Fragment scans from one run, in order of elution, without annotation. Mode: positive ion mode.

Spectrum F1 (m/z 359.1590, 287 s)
(89.0579,281); (112.1098,726); (112.1166,756); (125.0597,192); (133.0833,216); (155.0509,180); (155.0593,184); (183.0469,241); (209.0601,568); (227.0740,272); (230.0844,999); (233.0764,537); (245.1077,388); (256.0821,353); (261.1518,176); (262.1244,380); (277.1041,333); (277.1355,297); (297.1597,190); (315.1510,263); (337.1668,454); (359.1561,334)

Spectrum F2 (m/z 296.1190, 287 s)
(81.0701,45); (83.0866,27); (123.1174,88); (123.1263,35); (133.0588,40); (133.0684,23); (168.0864,25); (170.1009,42); (197.0424,41); (201.1393,27); (214.0866,999); (214.1193,21); (214.1296,27); (215.0900,124); (215.1396,31)

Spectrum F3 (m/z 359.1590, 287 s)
(89.0612,372); (112.1140,999); (174.0681,156); (181.0648,116); (183.0466,189); (189.0439,228); (209.0631,161); (230.0820,948); (231.0834,154); (233.0676,190); (237.0562,317); (240.1038,203); (240.1137,119); (242.1756,149); (245.1036,191); (255.0663,296); (259.0891,131); (262.1243,159); (263.0414,117); (277.0899,156); (277.1519,132); (278.1703,151)

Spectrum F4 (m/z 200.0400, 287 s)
(72.9373,61); (78.0369,65); (89.9403,30); (103.0549,210); (104.0519,48); (115.0544,63); (127.0570,63); (128.0672,61); (129.0742,56); (154.0661,999); (155.0736,62); (156.0803,520); (156.0893,186); (157.0855,128); (157.0944,39); (165.0730,37); (171.0957,29); (172.0682,56); (172.0767,121); (172.0849,78); (184.1161,55); (185.1232,28)

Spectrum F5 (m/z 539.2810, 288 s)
(126.1281,154); (149.0272,132); (207.0628,98); (289.1464,102); (340.2701,194); (365.1147,596); (366.1223,168); (366.1469,152); (406.7113,143); (410.2945,270); (411.3125,107); (413.3433,117); (435.1276,999); (435.1472,303); (436.1175,202); (481.1114,104); (481.2213,107); (498.1330,141); (505.3730,134); (521.2567,248); (522.3380,123); (523.3943,340)

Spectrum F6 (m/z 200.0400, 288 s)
(78.0346,105); (91.0573,65); (96.9656,85); (103.0539,167); (103.0607,149); (105.0743,65); (115.0583,153); (117.0636,65); (127.0567,106); (128.0561,192); (129.0704,193); (142.0718,75); (154.0633,503); (154.0723,326); (154.0801,169); (156.0804,999); (156.0879,281); (157.0027,116); (157.0825,71); (172.0737,341); (172.0816,285); (173.0776,80)

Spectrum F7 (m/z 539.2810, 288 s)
(112.1154,74); (196.1702,79); (210.1490,79); (241.1588,96); (265.1094,62); (319.1620,90); (323.2388,177); (341.2401,147); (365.1140,172); (365.1291,177); (396.3251,66); (428.3337,62); (435.1267,999); (436.1286,123); (439.0869,66); (483.3301,65); (490.2542,94); (509.7503,60); (521.1156,65); (521.2719,102); (522.2510,152); (522.3416,71)

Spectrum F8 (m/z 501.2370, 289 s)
(89.0638,628); (103.0407,885); (114.0926,637); (133.0877,577); (134.0930,396); (149.0333,413); (177.1154,482); (196.1711,500); (200.1130,542); (207.0660,999); (208.0783,370); (233.0590,439); (245.0579,508); (251.0053,500); (265.1105,620); (305.1003,361); (345.1729,379); (402.1723,439); (437.2684,353); (462.1436,516); (483.2747,474); (484.2543,344)

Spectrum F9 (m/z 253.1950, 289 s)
(83.0803,23); (83.0860,25); (100.1099,121); (100.1169,23); (119.0882,21); (126.1280,999); (126.1351,209); (127.1291,53); (171.0897,25); (171.1467,31)

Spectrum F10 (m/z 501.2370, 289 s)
(89.0589,447); (111.0527,733); (112.1120,990); (133.0837,885); (207.0725,999); (221.1474,485); (228.1536,438); (246.1177,676); (263.1137,590); (265.1785,504); (322.2518,523); (336.2041,523); (351.0872,447); (352.1040,428); (358.0794,514); (358.2139,495); (379.1667,666); (380.1589,495); (381.1757,523); (387.1998,495); (483.2726,695); (493.7283,876)

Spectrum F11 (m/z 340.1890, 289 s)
(112.1108,32); (112.1189,21); (198.0935,26); (240.1047,23); (242.1378,41); (242.1477,20); (242.1861,21); (243.1237,74); (243.1352,25); (244.1401,23); (258.1141,106); (258.1494,999); (259.1091,30); (259.1527,150)

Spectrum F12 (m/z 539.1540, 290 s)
(207.0631,30); (251.1254,24); (265.1002,25); (303.1019,24); (365.1221,195); (396.3279,62); (435.1296,999); (436.1299,84); (436.1606,23); (481.1405,22); (521.1389,26); (522.2723,24); (523.3918,66)

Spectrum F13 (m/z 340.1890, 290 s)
(97.0631,31); (112.1110,69); (149.0278,26); (151.0781,24); (214.1007,21); (242.1382,93); (243.1275,137); (258.1124,118); (258.1504,999); (259.1111,59); (259.1534,151)

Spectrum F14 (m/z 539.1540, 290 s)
(149.0294,51); (278.1275,27); (365.1224,339); (365.1373,76); (366.1209,48); (393.1501,28); (396.3176,40); (435.1263,999); (436.1338,198); (463.1391,32); (521.2280,60); (521.2557,34)

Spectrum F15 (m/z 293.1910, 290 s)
(111.0559,33); (129.0663,999); (130.0687,37); (149.0216,28); (211.1449,906); (212.1483,64)

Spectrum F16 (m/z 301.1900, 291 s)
(91.0555,40); (93.9877,58); (93.9973,74); (123.0094,71); (132.0695,50); (137.0685,97); (137.0802,164); (152.0979,45); (173.0992,44); (181.0619,66); (198.0598,143); (206.1083,48); (209.0575,47); (211.0625,49); (219.0558,46); (219.1512,999); (220.1522,172); (229.1173,42); (244.0971,51); (283.1459,46); (284.1203,82); (301.1913,43)

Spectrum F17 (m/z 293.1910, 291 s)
(111.0580,37); (129.0662,999); (130.0683,42); (149.0226,26); (211.1448,975); (212.1483,69)

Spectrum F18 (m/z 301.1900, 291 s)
(94.0736,61); (104.0522,44); (120.0443,33); (121.0257,30); (126.0585,29); (137.0749,164); (138.0866,30); (147.0416,29); (147.0871,31); (149.0301,29); (157.0856,31); (203.0897,28); (204.1018,42); (219.1077,62); (219.1174,47); (219.1522,999); (220.1452,70); (220.1560,76); (274.0901,52); (283.1372,44); (284.2076,32); (284.2399,38)

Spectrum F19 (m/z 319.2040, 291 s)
(83.0870,118); (95.0611,169); (98.0610,117); (112.1085,228); (112.1152,602); (121.0396,95); (126.0528,118); (126.0605,277); (137.0757,108); (139.0509,100); (177.1395,624); (177.1505,134); (179.1177,161); (179.1293,123); (208.1264,242); (208.1372,999); (220.0635,100); (221.1266,114); (237.1120,116); (261.0926,107); (261.1114,99); (319.2054,261)

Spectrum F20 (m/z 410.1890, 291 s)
(112.1130,999); (114.0845,71); (127.0660,55); (131.9878,58); (149.0192,77); (177.0564,86); (193.0481,133); (193.0586,98); (194.0607,69); (199.1160,63); (207.0674,146); (215.0975,68); (252.0534,56); (253.0804,83); (279.1293,65); (311.1536,64); (328.1193,111); (329.1696,70); (353.2052,101); (392.2103,60); (392.2381,80); (393.2281,75)

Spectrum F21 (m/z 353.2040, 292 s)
(112.1187,182); (123.0448,65); (126.0601,79); (126.1363,83); (149.0333,83); (195.0716,87); (208.0662,76); (226.0805,82); (226.0975,150); (244.1590,68); (254.0634,75); (254.0809,76); (254.1349,286); (271.1064,78); (272.0941,999); (272.1295,247); (295.1595,122); (303.0947,112); (306.1890,128); (335.1614,87); (335.2417,68); (353.1992,164)

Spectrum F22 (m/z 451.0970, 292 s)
(149.0215,336); (207.0664,455); (208.0732,262); (229.0419,193); (229.0514,404); (229.0627,228); (231.1222,204); (240.1535,212); (251.0868,467); (255.0575,181); (262.0746,181); (265.1024,328); (286.1131,208); (291.1330,220); (335.1149,999); (343.1501,282); (351.1688,258); (363.1821,216); (363.2480,251); (393.0656,181); (405.1241,224); (434.1048,185)

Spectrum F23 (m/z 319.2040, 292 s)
(112.1135,571); (113.1182,99); (117.0718,79); (149.0704,125); (175.0876,99); (177.1389,999); (179.1144,96); (179.1241,80); (198.0628,97); (204.0460,89); (208.1295,236); (208.1393,79); (221.0069,122); (221.1279,169); (237.0040,109); (261.1061,338); (261.1194,221); (261.2002,167); (272.1609,81); (302.0739,118); (302.0855,111); (319.2013,502)

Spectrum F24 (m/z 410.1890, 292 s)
(97.0633,51); (98.0938,61); (111.0459,57); (112.1126,999); (113.1128,49); (113.1201,47); (143.0344,47); (149.0215,119); (168.1399,41); (186.1484,56); (193.0509,140); (207.0646,283); (207.0833,51); (221.0887,44); (233.0762,60); (262.1526,61); (294.1379,66); (328.1222,43); (329.1871,51); (392.1999,75); (393.1844,77); (393.2031,62)

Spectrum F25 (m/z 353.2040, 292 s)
(98.0608,44); (112.1112,76); (112.1175,47); (137.0934,71); (183.0845,73); (187.0904,42); (189.0609,54); (213.0809,47); (224.0494,54); (226.0926,72); (227.0924,59); (244.1497,46); (253.1359,45); (254.1316,42); (271.1629,60); (272.0938,999); (272.1323,109); (295.1552,66); (335.1536,52); (335.2341,55); (336.2090,45); (353.1993,137)

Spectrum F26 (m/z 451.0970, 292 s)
(112.1141,343); (147.1206,122); (149.0227,264); (150.0229,195); (171.0043,152); (179.1465,142); (181.0858,202); (207.0696,405); (219.1071,139); (221.0919,129); (229.0461,999); (229.0557,860); (245.0724,188); (245.0816,299); (265.1030,243); (335.1159,793); (361.1223,126); (361.1342,146); (369.1319,161); (421.2498,162); (433.2371,188); (434.2739,152)

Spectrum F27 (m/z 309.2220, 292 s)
(83.0506,23); (83.0845,43); (99.0447,70); (100.1128,141); (111.0440,130); (111.0495,49); (112.1124,999); (113.1138,23); (145.0657,23); (168.1374,22); (198.1516,45); (210.0951,24); (210.1575,34); (227.1413,25); (228.1001,317); (228.1086,140); (309.2224,90)

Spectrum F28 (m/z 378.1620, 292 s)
(79.0543,32); (96.0808,22); (112.1116,32); (114.0944,28); (121.0304,40); (143.0327,28); (149.0225,999); (150.0210,31); (150.0316,34); (193.0835,22); (207.0667,913); (208.0665,48); (208.0776,78); (226.1298,27); (291.1543,33); (297.1546,39); (333.1682,29); (333.2205,30); (335.2198,37); (361.1639,69); (361.2570,28); (378.1613,35)

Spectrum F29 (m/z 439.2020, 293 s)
(111.0572,283); (112.1119,862); (203.0778,310); (223.1001,262); (256.2214,695); (256.2324,361); (268.2681,248); (311.2418,393); (312.0382,448); (312.1068,359); (321.1654,303); (328.1766,359); (357.1105,331); (361.1471,324); (379.2047,241); (380.1329,248); (381.1799,409); (385.1734,669); (421.1905,297); (421.2271,400); (421.2819,283); (439.1997,999)

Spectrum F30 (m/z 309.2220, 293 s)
(83.0872,28); (99.0438,64); (100.1138,173); (111.0432,142); (112.1127,999); (113.1131,25); (198.1527,37); (210.0901,24); (210.1493,62); (228.1026,241); (309.2240,25)

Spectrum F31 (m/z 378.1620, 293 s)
(112.1160,48); (143.0333,36); (149.0238,999); (150.0287,85); (158.1205,20); (207.0653,682); (208.0687,105); (260.1406,22); (291.1482,23); (291.1599,25); (321.1338,29); (378.1663,23)

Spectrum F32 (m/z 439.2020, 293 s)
(112.1107,846); (113.1009,582); (150.0291,703); (198.0811,681); (207.0689,450); (208.1720,549); (211.1190,428); (218.0868,472); (221.1466,999); (238.2177,966); (254.1417,483); (256.2307,670); (277.0979,516); (277.1259,538); (279.1301,417); (287.1040,758); (317.2226,450); (351.1786,549); (351.2223,527); (393.2003,516); (421.1742,462); (426.4637,494)

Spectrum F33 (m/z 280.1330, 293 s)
(105.0329,39); (109.0357,37); (110.0296,30); (120.0509,70); (122.0623,31); (124.0458,51); (140.0334,31); (147.0071,191); (149.0257,56); (152.0315,42); (152.0395,49); (165.0891,61); (180.0273,45); (194.1315,34); (198.0929,999); (199.0945,65); (199.1043,92); (201.0483,73); (201.0542,30); (202.0495,144); (205.0513,31); (223.1325,33)

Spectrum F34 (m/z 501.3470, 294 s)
(133.0858,31); (233.2032,999); (234.2048,123); (281.1074,22)

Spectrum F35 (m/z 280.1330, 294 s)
(68.0586,74); (81.0350,119); (108.0879,77); (109.0314,91); (133.0972,79); (147.0092,755); (149.0256,160); (152.0317,260); (152.0451,120); (153.1151,111); (160.9989,77); (165.0852,77); (174.0618,80); (198.0920,999); (198.1026,203); (199.0879,91); (199.1059,116); (201.0484,192); (202.0504,297); (205.0479,137); (223.1366,120); (235.1479,98)

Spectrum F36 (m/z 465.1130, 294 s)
(112.1100,83); (112.1198,103); (121.0683,92); (129.0555,196); (132.0558,92); (149.0276,111); (207.0681,589); (229.0710,192); (232.1454,107); (242.1019,122); (257.1233,145); (264.1259,105); (265.1039,83); (279.0490,90); (283.1402,90); (361.0743,98); (365.1233,999); (366.1314,87); (402.2209,105); (447.2086,236); (447.2229,300); (448.2567,288)

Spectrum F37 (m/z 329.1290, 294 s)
(107.0897,424); (147.0808,285); (148.0478,482); (157.1007,307); (165.0714,303); (165.0984,329); (182.0719,248); (203.1539,709); (209.0651,336); (213.1300,709); (229.0887,241); (232.1030,278); (232.1118,999); (232.1237,263); (247.1099,818); (247.1372,468); (248.1411,468); (248.1736,365); (257.0479,292); (257.0803,680); (258.1557,468); (261.1572,248)

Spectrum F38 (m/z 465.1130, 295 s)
(112.1107,102); (149.0245,201); (193.1325,74); (200.0638,75); (207.0719,86); (223.0769,84); (229.0742,83); (243.0672,66); (251.0905,95); (252.0948,85); (265.1093,67); (272.1537,90); (331.1160,69); (347.1544,77); (365.1244,999); (383.1255,104); (407.1791,78); (447.2100,96); (447.2284,71); (448.1658,106); (448.2432,211); (448.2719,114)

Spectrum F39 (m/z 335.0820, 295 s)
(114.0937,73); (121.0267,58); (121.0335,73); (121.0982,73); (139.0767,71); (149.0280,999); (154.0882,63); (164.1331,70); (171.0744,96); (171.0875,88); (186.0841,76); (187.0805,59); (191.1223,70); (207.1464,63); (209.0908,80); (210.1528,59); (223.0993,124); (248.0533,70); (253.1395,68); (253.1555,257); (288.2346,63); (317.1430,94)

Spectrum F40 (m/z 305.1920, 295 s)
(81.0534,26); (95.0598,32); (112.1127,21); (123.0559,999); (124.0576,30); (141.0674,222); (205.1333,249); (205.1428,65); (206.1571,21); (223.1456,818); (224.1484,60)

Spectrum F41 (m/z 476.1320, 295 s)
(86.0604,141); (104.0735,999); (112.1150,57); (149.0222,116); (149.0285,275); (171.0186,56); (189.0539,39); (207.0624,248); (207.0746,124); (208.0672,39); (234.0784,43); (252.0876,173); (284.0750,43); (297.0443,113); (304.1127,71); (310.1050,38); (355.0855,167); (356.0842,79); (405.2772,89); (458.1481,50); (458.3446,48); (459.2109,48)

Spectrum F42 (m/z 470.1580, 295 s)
(149.0248,591); (167.0333,68); (167.0806,87); (167.0868,121); (191.0707,53); (201.0935,76); (201.1042,114); (207.0689,999); (211.0704,183); (211.0864,195); (212.0844,60); (229.0875,406); (230.0835,80); (230.0929,58); (246.1070,157); (246.1180,118); (322.2482,68); (360.2056,78); (390.1620,65); (429.1205,65); (435.1667,58); (453.3020,117)

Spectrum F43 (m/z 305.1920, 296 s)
(81.0470,23); (123.0554,999); (124.0619,47); (141.0662,269); (205.1323,166); (205.1483,21); (206.1450,26); (223.1449,815); (224.1508,105)

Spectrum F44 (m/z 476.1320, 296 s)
(86.0592,121); (104.0702,999); (149.0191,165); (149.0270,220); (189.0593,71); (207.0569,161); (207.0680,598); (252.0861,261); (277.0662,65); (297.0426,119); (310.1312,131); (311.1493,60); (319.1147,66); (355.0721,144); (355.0892,181); (356.0836,89); (394.1437,55); (405.2904,175); (418.1206,214); (432.2878,53); (440.1443,65); (458.1392,73)

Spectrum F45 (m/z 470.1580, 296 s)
(112.1185,146); (114.0932,110); (126.1341,113); (133.0382,129); (149.0238,448); (149.0322,257); (167.0296,91); (167.0858,125); (201.0899,113); (207.0668,999); (211.0857,160); (229.0802,293); (229.0997,127); (246.1055,144); (246.1181,226); (247.1190,99); (304.1706,103); (323.1139,95); (356.0472,91); (391.1912,172); (417.1378,154); (453.1126,89)

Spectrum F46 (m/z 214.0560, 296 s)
(90.0320,109); (91.0524,355); (92.0520,283); (94.0300,136); (108.0448,400); (128.0617,360); (133.0372,119); (136.0345,185); (136.0418,115); (143.0763,77); (155.0729,99); (167.0748,375); (168.0773,542); (168.0852,999); (169.0906,107); (170.0955,677); (170.1035,235); (170.1131,124); (171.1030,89); (186.0892,689); (186.0971,622); (196.0728,119)

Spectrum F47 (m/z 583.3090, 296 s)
(114.0997,586); (120.9661,695); (132.0682,934); (134.0682,521); (152.1028,586); (184.1381,760); (229.1537,716); (234.2147,825); (306.2401,543); (315.2180,543); (321.1248,630); (321.1856,716); (323.0704,586); (325.1021,543); (354.1328,760); (439.1556,847); (503.2248,673); (521.3287,543); (553.2681,630); (554.3649,543); (565.2869,999); (566.2427,868)

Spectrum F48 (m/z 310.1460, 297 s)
(169.0887,28); (228.1031,999); (229.1056,108); (253.1393,30); (253.1507,23)

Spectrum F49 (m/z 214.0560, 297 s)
(66.0355,53); (90.9036,90); (91.0558,56); (92.0492,384); (105.0313,101); (108.0443,344); (115.0518,66); (128.0656,78); (136.0391,388); (141.0693,91); (154.0704,65); (165.0729,64); (167.0705,120); (167.0794,69); (168.0811,576); (169.0880,118); (170.0997,999); (186.0879,309); (186.0969,442); (187.0929,98); (196.0728,63); (212.0712,61)

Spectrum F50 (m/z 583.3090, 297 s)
(112.1137,504); (114.0972,265); (149.0336,324); (208.0736,205); (219.0643,282); (312.1892,205); (330.1379,213); (337.2111,999); (359.2413,350); (361.0917,359); (375.1362,307); (409.1181,452); (421.2274,239); (456.3848,239); (457.1052,213); (457.2104,393); (462.1624,231); (491.1627,231); (498.1249,213); (523.0786,444); (539.2744,546); (554.4417,470)

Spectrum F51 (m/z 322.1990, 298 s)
(98.0630,178); (112.1097,425); (112.1162,551); (145.1033,159); (148.0473,162); (149.0224,811); (149.0327,226); (159.1217,201); (204.0719,195); (205.1192,257); (207.0636,679); (207.0768,371); (222.1532,199); (223.1328,162); (225.0780,221); (240.0979,904); (240.1104,999); (241.1040,349); (241.1583,354); (250.1365,184); (265.1638,270); (277.1499,162)

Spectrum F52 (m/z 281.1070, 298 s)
(58.0311,142); (83.0858,80); (111.0458,92); (126.1317,80); (145.1012,126); (147.0083,253); (149.0223,467); (149.0303,122); (151.0278,98); (153.0522,110); (156.0958,188); (165.0958,104); (169.1028,82); (197.1640,94); (199.1440,100); (200.0865,160); (200.1110,999); (200.1552,82); (202.0615,86); (203.0579,138); (205.0529,178); (246.1792,84)

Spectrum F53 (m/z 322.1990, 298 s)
(112.1105,500); (121.0372,88); (141.0332,80); (148.0405,211); (149.0192,321); (149.0277,502); (149.0383,95); (149.1044,105); (159.0779,139); (167.0715,121); (167.0925,96); (205.1327,107); (207.0619,175); (207.0702,189); (223.1325,126); (240.1013,999); (241.0929,143); (241.1060,146); (241.1577,101); (280.1022,110); (304.0738,121); (307.0715,102)

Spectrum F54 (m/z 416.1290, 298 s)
(87.0477,21); (99.0080,22); (149.0245,412); (150.0260,31); (150.0341,35); (167.0330,29); (189.0544,89); (207.0665,999); (208.0677,81); (255.0665,68); (265.1076,526); (266.1158,31); (381.1219,36)

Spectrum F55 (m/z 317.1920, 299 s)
(83.0869,71); (107.0595,610); (107.0671,139); (107.0890,71); (135.0562,987); (144.0735,63); (148.0744,66); (153.0689,481); (161.0230,71); (168.0882,74); (179.0306,84); (200.1384,74); (217.1349,414); (218.1342,127); (235.1410,999); (235.1512,581); (236.1251,87); (236.1464,195); (236.1620,122); (272.1402,69); (274.1531,103); (305.1625,71)

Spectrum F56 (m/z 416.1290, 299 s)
(112.1144,21); (121.0296,23); (149.0237,409); (149.0308,155); (157.0502,57); (167.0325,27); (175.0385,23); (183.0449,26); (189.0511,35); (189.0582,20); (204.9935,21); (207.0656,999); (208.0654,59); (227.0685,27); (237.0554,25); (247.0981,38); (255.0589,55); (255.0701,79); (265.1076,486); (266.1144,46); (389.1723,27)

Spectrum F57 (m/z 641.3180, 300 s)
(202.1234,257); (206.1369,323); (207.0744,999); (208.1429,220); (261.0171,213); (272.1553,257); (359.1358,198); (360.6971,206); (365.1423,242); (365.1941,397); (372.6964,250); (373.3105,220); (381.1492,308); (383.2344,198); (400.2256,250); (482.1004,206); (511.2616,404); (513.3320,272); (519.7508,242); (581.2943,316); (606.2829,265); (624.4102,448)

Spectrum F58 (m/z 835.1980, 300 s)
(361.0239,102); (419.0726,126); (437.0749,999); (437.0920,274); (437.2002,40); (438.0815,214); (438.0947,145); (510.7255,51); (532.3434,48); (548.3519,42); (553.0704,63); (610.1930,54); (627.7998,55); (629.3290,40); (635.1101,38); (719.2164,74); (798.3670,52); (817.1741,69); (817.1969,115); (818.2169,74); (827.9119,72); (835.1941,631)

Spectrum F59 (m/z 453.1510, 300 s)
(112.1164,503); (116.0721,191); (149.0243,999); (156.0972,234); (193.0527,188); (207.0676,867); (227.1843,216); (238.0597,188); (250.0390,296); (326.2020,216); (353.1294,230); (353.1409,211); (371.1588,225); (372.1037,216); (381.1190,202); (389.1499,291); (393.1642,329); (401.1582,291); (409.1632,244); (435.2988,656); (436.2047,337); (436.2768,329)

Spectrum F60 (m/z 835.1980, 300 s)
(297.1934,59); (321.0617,78); (352.2219,154); (361.0189,72); (369.1087,57); (371.1147,76); (424.2226,78); (437.0685,481); (437.0813,999); (438.0985,100); (556.3123,102); (584.2719,117); (594.1075,68); (661.1345,53); (672.0085,80); (719.1995,98); (760.5617,182); (775.3655,51); (817.1921,156); (817.4631,92); (828.8654,102); (835.1868,232)

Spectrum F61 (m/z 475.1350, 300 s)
(109.1050,152); (112.1130,261); (128.1183,272); (133.0896,159); (207.0626,572); (216.1518,332); (229.0524,247); (247.1051,155); (303.1858,159); (358.1523,254); (364.1818,162); (374.1932,455); (393.1766,170); (394.2068,335); (417.1155,797); (417.1281,999); (432.1654,268); (435.1917,152); (439.1637,240); (457.1419,322); (457.1605,616); (458.1512,303)

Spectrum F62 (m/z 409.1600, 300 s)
(112.1114,999); (112.1182,644); (133.0864,364); (146.0813,653); (149.0267,337); (177.0964,332); (204.9785,332); (207.0733,721); (227.1181,439); (249.1194,386); (250.1454,386); (264.2107,327); (266.1275,386); (307.1913,589); (310.1592,434); (311.1252,557); (327.1519,455); (327.1681,557); (328.1136,450); (379.6857,557); (392.2569,327); (409.1550,974)

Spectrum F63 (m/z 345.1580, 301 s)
(111.0405,170); (136.0835,108); (149.0247,999); (180.0757,136); (203.1124,176); (203.1235,190); (207.0651,375); (211.1619,214); (215.1225,136); (217.1031,143); (246.0600,111); (254.0821,116); (263.1003,204); (263.1113,146); (263.1454,170); (264.1348,148); (268.2357,169); (286.2386,118); (287.0931,129); (287.1432,461); (305.1013,610); (305.1123,246)

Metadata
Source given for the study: cover crops
Study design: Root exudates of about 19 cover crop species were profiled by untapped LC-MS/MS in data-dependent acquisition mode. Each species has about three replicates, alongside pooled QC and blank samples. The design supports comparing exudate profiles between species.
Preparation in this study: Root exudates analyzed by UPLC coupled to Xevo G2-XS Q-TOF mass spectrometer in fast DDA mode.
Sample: material: root exudate
Project: CoverCrop RootExudates LCMS/MS DDA
